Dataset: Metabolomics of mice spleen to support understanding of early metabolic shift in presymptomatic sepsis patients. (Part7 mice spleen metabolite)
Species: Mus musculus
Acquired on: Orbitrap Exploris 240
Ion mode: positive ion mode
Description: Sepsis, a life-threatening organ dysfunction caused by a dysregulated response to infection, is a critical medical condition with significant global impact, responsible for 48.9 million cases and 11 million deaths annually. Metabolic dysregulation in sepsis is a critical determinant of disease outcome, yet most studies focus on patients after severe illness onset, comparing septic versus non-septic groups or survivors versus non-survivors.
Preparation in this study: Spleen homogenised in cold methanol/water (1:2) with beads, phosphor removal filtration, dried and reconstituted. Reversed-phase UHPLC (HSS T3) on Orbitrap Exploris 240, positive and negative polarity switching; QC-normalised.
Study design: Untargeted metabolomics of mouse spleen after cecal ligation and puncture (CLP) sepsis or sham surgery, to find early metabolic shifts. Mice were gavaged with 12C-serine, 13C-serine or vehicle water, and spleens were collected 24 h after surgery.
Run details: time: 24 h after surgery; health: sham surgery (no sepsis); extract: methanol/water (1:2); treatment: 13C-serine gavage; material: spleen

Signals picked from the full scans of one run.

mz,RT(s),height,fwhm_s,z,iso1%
592.838,396,8.1e5,3,2,75
336.192,396,6.7e5,3,-,-
288.192,396,6.6e5,3,-,-
466.614,396,6.6e5,3,3,86
490.286,396,6.0e5,3,-,-
385.245,396,5.9e5,3,-,-
187.108,396,3.2e5,3,-,-
646.272,396,2.7e5,3,-,-
310.174,396,2.6e5,7,-,-
296.158,397,2.6e6,3,-,-
418.208,397,1.7e6,3,-,-
642.351,397,1.5e6,3,-,-
440.191,397,1.4e6,3,1,27
642.101,397,1.2e6,3,2,91
630.805,397,9.6e5,4,2,79
856.132,397,8.7e5,3,-,-
646.774,397,8.4e5,3,2,63
331.989,397,8.1e5,3,-,-
418.551,397,7.3e5,3,3,47
368.161,397,6.4e5,3,-,-
68.925,397,4.3e5,3,-,-
405.215,397,4.3e5,5,-,-
774.587,398,1.4e6,3,-,-
316.223,398,1.3e6,3,-,-
774.300,398,6.5e5,4,-,-
557.329,398,5.4e5,4,1,39
495.767,398,4.8e5,3,-,-
533.994,398,4.2e5,3,-,-
677.890,398,3.9e5,3,-,-
173.128,398,3.6e5,2,-,-
187.097,398,3.5e5,3,-,-
782.015,398,3.3e5,3,-,-
776.590,398,1.6e6,4,-,-
776.447,398,1.4e6,3,-,-
774.445,398,1.2e6,3,-,-
776.733,398,1.1e6,3,-,-
776.303,398,1.1e6,3,-,-
776.875,398,9.7e5,3,-,-
903.349,398,9.6e5,4,3,90
774.730,398,9.5e5,3,-,-
905.686,398,9.1e5,3,-,-
774.874,398,7.3e5,3,-,-
679.517,398,7.0e5,3,-,-
397.748,398,6.7e5,3,-,-
791.881,398,6.6e5,3,-,-
777.019,398,6.4e5,3,-,-
906.020,398,6.0e5,4,-,-
781.874,398,5.8e5,4,-,-
903.182,398,5.7e5,5,3,224
679.643,398,5.4e5,4,-,-
905.519,398,5.4e5,3,3,122
775.016,398,5.3e5,3,-,-
679.767,398,5.3e5,4,-,-
793.598,398,5.1e5,3,-,-
678.015,398,5.0e5,3,-,-
781.588,398,5.0e5,3,-,-
923.527,398,5.0e5,4,3,85
781.446,398,4.8e5,3,-,-
783.876,398,4.7e5,3,-,-
794.170,398,4.5e5,5,-,-
783.448,398,4.4e5,5,-,-
784.163,398,4.4e5,2,-,-
912.015,398,4.0e5,3,-,-
677.764,398,3.8e5,4,-,-
911.515,398,3.8e5,2,3,149
831.817,398,3.6e5,4,-,-
713.273,398,3.4e5,4,-,-
677.639,398,3.2e5,5,2,68
713.131,398,3.0e5,3,-,-
690.289,399,1.8e6,4,2,68
73.760,399,1.6e6,3,-,-
753.865,399,1.3e6,4,-,-
447.228,399,1.2e6,3,3,83
392.218,399,1.2e6,5,1,22
754.008,399,1.1e6,5,-,-
753.721,399,1.1e6,3,-,-
687.885,399,1.1e6,3,-,-
794.026,399,9.9e5,3,-,-
793.884,399,9.8e5,3,-,-
754.151,399,9.8e5,3,-,-
783.588,399,8.6e5,4,-,-
688.135,399,8.6e5,3,-,-
791.739,399,8.2e5,3,-,-
926.030,399,7.5e5,3,-,-
336.138,399,7.4e5,3,-,-
783.732,399,7.1e5,3,-,-
701.280,399,6.9e5,3,2,63
73.815,399,6.8e5,4,-,-
659.883,399,6.6e5,4,-,-
925.863,399,6.6e5,3,3,89
689.786,399,6.2e5,3,-,-
879.174,399,6.1e5,3,3,151
793.741,399,6.0e5,3,-,-
681.329,399,5.9e5,3,2,82
792.025,399,5.8e5,5,-,-
781.729,399,5.6e5,4,-,-
914.020,399,4.8e5,3,3,84
761.008,399,4.6e5,3,-,-
913.852,399,4.6e5,3,2,86
679.391,399,4.6e5,3,-,-
685.311,399,4.3e5,4,2,83
771.016,399,4.3e5,3,-,-
887.509,399,4.2e5,3,3,88
668.874,399,4.2e5,3,-,-
350.205,399,4.2e5,3,-,-
74.483,399,4.0e5,3,-,-
923.360,399,3.9e5,3,3,138
792.169,399,3.8e5,3,-,-
791.595,399,3.8e5,3,-,-
659.757,399,3.8e5,5,-,-
732.092,399,3.7e5,3,-,-
831.649,399,3.4e5,4,3,139
429.211,399,3.3e5,3,-,-
793.454,399,3.0e5,3,-,-
682.305,399,3.0e5,3,-,-
753.579,399,3.0e5,3,-,-
784.017,399,2.9e5,5,-,-
771.588,399,2.9e5,3,-,-
916.843,399,2.8e5,3,-,-
694.650,399,2.8e5,3,-,-
906.354,399,2.7e5,4,-,-
460.528,399,2.7e5,4,-,-
774.158,399,2.7e5,5,-,-
430.302,400,2.7e6,3,-,-
225.121,400,2.0e6,3,-,-
631.844,400,2.0e6,3,2,47
631.594,400,1.3e6,3,2,95
841.790,400,1.3e6,3,3,124
642.372,400,1.2e6,3,2,77
604.984,400,1.2e6,3,3,120
277.118,400,1.1e6,3,-,-
879.341,400,1.0e6,3,3,88
382.245,400,8.0e5,3,-,-
486.292,400,7.9e5,3,-,-
899.517,400,7.5e5,4,-,-
171.113,400,7.2e5,4,-,-
761.151,400,6.8e5,3,-,-
771.302,400,6.4e5,3,-,-
899.685,400,6.1e5,3,-,-
754.294,400,5.7e5,3,-,-
771.446,400,5.3e5,3,-,-
887.673,400,4.8e5,3,3,111
899.851,400,3.8e5,3,-,-
698.849,400,3.5e5,4,2,101
776.160,400,3.0e5,4,-,-
726.385,400,2.9e5,3,-,-
843.126,400,2.8e5,3,-,-
900.019,400,2.8e5,5,-,-
308.160,400,2.5e6,3,-,-
240.096,400,1.6e6,3,-,-
290.150,400,1.6e6,3,-,-
375.202,400,6.1e5,5,-,-
719.896,400,6.0e5,3,2,92
771.160,400,5.7e5,4,-,-
291.134,400,5.5e5,3,-,-
510.328,400,5.4e5,3,-,-
466.271,400,3.9e5,2,-,-
813.679,401,2.1e6,3,2,151
918.473,401,2.0e6,3,3,172
956.816,401,1.9e6,3,3,169
566.276,401,7.9e5,3,2,43
261.144,401,7.8e5,3,-,-
720.146,401,7.4e5,3,-,-
651.546,401,5.8e5,3,-,-
159.091,401,4.0e5,3,-,-
720.648,401,3.1e5,3,-,-
435.259,401,2.6e6,3,-,-
160.075,401,1.7e6,3,-,-
267.134,401,1.6e6,3,-,-
433.302,401,1.4e6,3,-,-
710.906,401,1.4e6,3,2,72
185.128,401,9.7e5,3,-,-
157.133,401,7.9e5,3,-,-
474.273,401,5.2e5,3,3,101
480.251,402,1.6e6,3,2,51
332.218,402,5.6e5,2,-,-
788.909,402,5.1e5,2,-,-
366.202,402,4.4e5,3,-,-
267.180,402,3.8e5,5,-,-
554.812,402,2.8e5,3,2,73
257.149,403,2.5e6,3,-,-
275.160,403,2.2e6,3,-,-
664.105,403,1.5e6,3,2,40
419.209,403,6.9e5,3,-,-
297.142,403,5.6e5,5,-,-
412.209,403,4.9e5,3,-,-
628.998,403,4.8e5,3,3,59
799.926,403,4.6e5,6,-,-
799.674,403,4.3e5,6,2,59
285.121,403,4.0e5,7,-,-
527.314,403,3.8e5,3,-,-
884.804,403,3.6e5,3,3,173
397.184,403,3.1e5,3,-,-
768.758,403,2.8e5,3,-,-
73.065,403,2.8e5,5,-,-
473.311,403,2.6e5,3,-,-
617.331,403,2.5e5,3,-,-
799.424,403,2.5e5,5,-,-
520.333,403,2.6e6,3,1,23
378.202,403,2.4e6,3,1,19
582.786,403,1.9e6,3,2,47
237.123,403,8.8e5,3,-,-
817.434,403,7.1e5,3,2,54
357.214,403,6.7e5,3,2,31
275.113,403,6.4e5,6,-,-
817.684,403,6.3e5,3,-,-
259.105,403,6.0e5,3,-,-
309.181,403,4.0e5,3,-,-
614.625,403,3.8e5,3,-,-
240.180,403,3.8e5,3,-,-
654.348,403,3.7e5,3,-,-
229.154,403,3.6e5,4,-,-
612.698,403,3.5e5,3,3,113
817.183,403,3.4e5,3,1,70
890.378,403,2.6e5,3,-,-
649.380,404,1.5e6,3,2,75
407.265,404,1.0e6,3,1,24
400.184,404,9.4e5,3,-,-
186.149,404,4.7e5,3,-,-
453.282,404,4.2e5,3,-,-
713.423,404,3.7e5,3,-,-
306.191,404,3.5e5,2,-,-
779.081,404,3.2e5,3,-,-
578.338,404,3.1e5,3,-,-
473.279,404,3.1e5,3,-,-
243.170,405,2.4e6,3,1,13
490.246,405,1.3e6,3,2,50
283.126,405,7.3e5,3,-,-
340.259,405,5.3e5,3,-,-
206.154,405,4.7e5,3,-,-
302.149,405,3.7e5,3,-,-
164.074,405,3.3e5,3,-,-
123.117,405,2.6e5,4,-,-
490.290,405,1.2e6,3,2,54
273.121,405,1.0e6,3,-,-
331.650,405,7.9e5,3,2,34
206.085,405,4.2e5,3,-,-
310.150,405,3.7e5,5,-,-
322.176,405,2.6e5,3,-,-
460.275,405,2.6e5,3,-,-
528.790,406,1.9e6,3,2,54
180.102,406,8.2e5,3,-,-
291.134,406,5.8e5,2,-,-
309.144,406,5.7e5,2,-,-
319.106,406,5.3e5,4,-,-
315.105,406,4.9e5,5,-,-
362.208,406,4.3e5,3,-,-
662.294,406,4.0e5,3,-,-
403.940,406,4.0e5,3,-,-
233.102,406,3.6e5,5,-,-
525.764,406,3.2e5,2,-,-
532.329,406,2.5e5,3,-,-
564.359,407,1.8e6,3,1,27
605.406,407,1.4e6,3,2,70
355.138,407,1.1e6,3,-,-
413.276,407,7.5e5,3,-,-
444.277,407,7.2e5,3,2,53
435.258,407,5.5e5,3,-,-
707.420,407,4.0e5,3,2,82
813.199,407,3.1e5,3,-,-
572.814,407,1.6e6,3,2,55
527.753,407,1.1e6,3,2,72
333.156,407,1.1e6,3,-,-
401.276,407,9.1e5,4,1,17
347.171,407,7.2e5,3,-,-
193.143,407,4.8e5,5,-,-
423.258,407,3.2e5,4,-,-
215.125,407,3.0e5,5,-,-
414.740,407,2.9e5,3,-,-
299.137,408,7.3e5,3,-,-
387.297,408,6.4e5,3,-,-
483.964,408,5.5e5,3,3,85
330.239,409,1.8e6,3,1,18
415.303,409,1.2e6,3,-,-
318.181,409,1.2e6,5,1,18
295.129,409,1.0e6,3,-,-
679.876,409,8.1e5,3,2,73
660.601,409,7.4e5,3,-,-
496.314,409,6.4e5,3,-,-
660.351,409,4.9e5,3,2,111
352.221,409,4.6e5,3,-,-
817.328,409,4.3e5,3,-,-
817.184,409,3.3e5,4,-,-
817.471,409,3.2e5,3,-,-
953.214,409,3.0e5,3,-,-
661.103,409,2.8e5,3,-,-
817.042,409,2.6e5,4,-,-
953.548,409,2.5e5,3,-,-
608.385,409,1.2e6,3,-,-
573.283,409,7.8e5,3,2,64
246.189,409,5.1e5,3,-,-
350.207,409,4.7e5,3,-,-
433.245,409,4.6e5,3,1,23
271.108,409,4.1e5,3,-,-
372.189,409,3.7e5,3,-,-
834.623,409,2.9e5,3,-,-
772.398,409,2.7e5,3,-,-
880.131,409,2.5e5,3,3,123
249.127,410,2.6e6,3,1,10
210.110,410,1.9e6,3,-,-
188.128,410,8.2e5,3,-,-
316.223,410,8.0e5,3,-,-
905.510,410,7.9e5,2,2,84
605.320,410,6.3e5,3,-,-
604.919,410,5.1e5,3,-,-
120.081,410,4.8e5,4,-,-
769.625,410,4.4e5,3,2,56
612.106,410,4.2e5,3,-,-
769.376,410,4.1e5,3,2,66
761.392,410,3.7e5,3,2,147
611.855,410,3.5e5,3,-,-
332.218,410,3.3e5,3,-,-
639.829,410,3.3e5,3,-,-
152.107,410,3.1e5,3,-,-
611.336,410,3.0e5,3,3,129
125.096,410,2.8e5,10,-,-
107.085,410,2.5e5,4,-,-
487.196,410,2.5e5,3,-,-
557.334,411,1.7e6,2,-,-
290.150,411,1.1e6,3,-,-
605.120,411,1.0e6,3,-,-
761.644,411,7.0e5,3,2,60
605.521,411,5.1e5,3,-,-
232.154,411,3.6e5,3,-,-
84.017,411,3.5e5,3,-,-
503.968,411,3.2e5,3,3,107
153.091,411,3.0e5,5,-,-
84.045,411,2.9e5,3,-,-
379.095,411,2.9e5,3,-,-
487.259,411,1.6e6,3,2,51
709.623,411,1.3e6,3,2,56
709.372,411,9.6e5,3,2,107
500.356,411,8.2e5,3,-,-
692.612,411,7.2e5,3,2,96
675.327,411,7.1e5,3,2,69
692.862,411,6.6e5,3,2,49
744.228,411,6.6e5,3,-,-
744.026,411,5.9e5,3,-,-
302.208,411,4.8e5,3,-,-
359.229,411,3.4e5,6,-,-
567.900,411,3.2e5,3,-,-
930.032,411,2.7e5,2,-,-
568.100,411,2.6e5,3,-,-
945.828,411,2.6e5,3,-,-
172.133,412,2.2e6,5,1,9
342.239,412,1.4e6,3,1,18
226.141,412,1.1e6,4,1,13
155.107,412,1.1e6,4,-,-
652.412,412,8.9e5,2,-,-
444.318,412,6.1e5,3,-,-
194.115,412,6.0e5,3,-,-
173.117,412,5.2e5,4,-,-
326.709,412,4.4e5,2,-,-
109.101,412,3.9e5,5,-,-
744.428,412,3.9e5,3,-,-
683.729,412,3.4e5,3,3,105
316.166,413,2.3e6,3,-,-
773.657,413,1.9e6,3,1,39
619.326,413,9.0e5,3,-,-
656.046,413,8.1e5,3,-,-
619.528,413,7.5e5,3,-,-
619.127,413,6.4e5,3,-,-
655.878,413,5.4e5,3,3,99
787.053,413,5.1e5,3,-,-
564.642,413,4.9e5,3,3,103
787.255,413,4.2e5,3,-,-
786.852,413,4.1e5,3,-,-
520.764,413,4.0e5,3,-,-
846.461,413,3.6e5,3,2,105
656.380,413,3.2e5,3,-,-
619.930,413,3.0e5,3,-,-
779.400,413,3.0e5,3,-,-
655.711,413,2.5e5,3,-,-
831.458,413,2.5e5,5,-,-
267.132,413,1.9e6,3,-,-
352.166,413,5.8e5,3,-,-
619.728,413,4.6e5,3,-,-
364.224,413,4.5e5,3,-,-
488.637,413,4.5e5,3,3,77
676.335,413,2.7e5,4,-,-
547.266,414,1.6e6,3,1,31
200.128,414,1.6e6,3,-,-
331.163,414,1.1e6,3,-,-
274.137,414,9.0e5,3,-,-
564.282,414,8.1e5,3,-,-
727.381,414,5.0e5,3,-,-
727.131,414,3.9e5,3,-,-
140.107,414,3.8e5,3,-,-
95.085,414,3.7e5,7,-,-
332.213,414,3.4e5,3,-,-
686.883,414,3.4e5,3,2,81
411.200,414,3.3e5,3,-,-
386.238,414,2.5e5,3,-,-
696.438,415,5.5e5,3,-,-
357.236,415,4.4e5,3,-,-
348.723,415,4.2e5,3,-,-
718.408,415,3.8e5,3,-,-
548.327,415,2.7e5,5,-,-
658.382,415,2.7e5,3,-,-
775.163,415,2.6e5,5,-,-
